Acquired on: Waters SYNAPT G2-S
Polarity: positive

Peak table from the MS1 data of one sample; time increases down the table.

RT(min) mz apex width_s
15.02 565.516 2.9e3 51
15.02 744.552 2.4e3 25
15.02 577.515 2.4e3 56
15.02 631.490 2.1e3 26
15.02 717.557 2.1e3 39
15.02 648.624 1.9e3 21
15.10 776.459 8.3e3 30
15.10 734.563 7.4e3 51
15.10 844.600 6.4e3 46
15.10 625.510 6.2e3 69
15.10 774.522 6.0e3 43
15.10 828.501 5.8e3 30
15.10 808.483 4.3e3 37
15.10 777.566 2.8e3 30
15.10 758.219 2.6e3 51
15.10 814.622 1.8e3 35
15.10 103.956 1.6e3 51
15.17 822.521 8.3e3 34
15.17 593.595 5.4e3 34
15.17 820.583 4.9e3 48
15.17 825.544 4.3e3 51
15.17 740.464 4.0e3 34
15.17 817.555 3.3e3 35
15.25 815.561 5.0e3 37
15.25 591.361 4.9e3 60
15.25 811.503 4.6e3 21
15.25 801.536 4.3e3 60
15.25 699.591 3.2e3 30
15.25 649.516 3.1e3 26
15.25 781.497 2.2e3 30
15.31 746.565 8.5e3 39
15.31 742.533 5.8e3 51
15.31 645.482 5.4e3 39
15.31 355.069 5.4e3 34
15.31 499.152 4.9e3 30
15.31 811.530 3.2e3 25
15.31 807.509 3.0e3 39
15.31 781.474 2.9e3 37
15.31 341.016 2.6e3 18
15.31 789.556 2.5e3 34
15.31 821.562 2.0e3 34
15.40 772.581 7.7e3 43
15.40 655.313 7.2e3 18
15.40 441.296 5.4e3 34
15.40 780.667 4.9e3 25
15.40 845.602 4.3e3 39
15.40 593.264 2.5e3 35
15.40 311.236 2.2e3 26
15.40 124.087 2.1e3 65
15.46 599.500 9.1e3 21
15.46 825.555 7.5e3 46
15.46 230.247 4.9e3 120
15.46 619.467 4.8e3 42
15.52 507.268 9.2e3 17
15.52 735.434 7.7e3 17
15.52 834.508 6.0e3 55
15.52 806.496 5.6e3 30
15.52 627.530 4.8e3 21
15.52 587.293 4.4e3 21
15.52 635.250 3.9e3 17
15.52 104.107 2.1e3 21
15.60 155.010 9.1e3 25
15.60 317.062 8.9e3 21
15.60 719.458 8.7e3 21
15.60 287.236 8.7e3 21
15.60 546.350 8.7e3 21
15.60 701.557 7.6e3 30
15.60 441.237 7.4e3 21
15.60 651.531 5.6e3 17
15.60 723.537 5.3e3 17
15.60 335.073 5.3e3 21
15.60 464.384 4.8e3 17
15.60 562.324 4.6e3 21
15.60 839.549 4.3e3 34
15.60 118.086 3.7e3 17
15.60 561.279 3.6e3 21
15.60 271.240 2.5e3 17
15.60 265.252 2.4e3 17
15.60 573.298 2.3e3 17
15.60 240.232 1.7e3 17
15.67 421.269 4.5e3 17
15.67 592.261 4.4e3 17
15.67 327.288 2.4e3 17
15.81 533.282 8.0e3 22
15.89 841.417 6.4e3 21
15.89 839.451 5.2e3 33
15.89 799.514 4.1e3 26
15.96 770.473 9.2e3 21
15.96 770.182 8.9e3 21
15.96 763.693 8.6e3 16
15.96 763.631 8.3e3 16
15.96 827.047 7.7e3 17
15.96 808.589 7.0e3 17
15.96 763.436 6.8e3 26
15.96 827.622 6.6e3 17
15.96 839.494 5.7e3 34
15.96 840.094 5.1e3 26
15.96 763.176 4.9e3 30
15.96 839.541 4.7e3 21
15.96 812.396 4.7e3 30
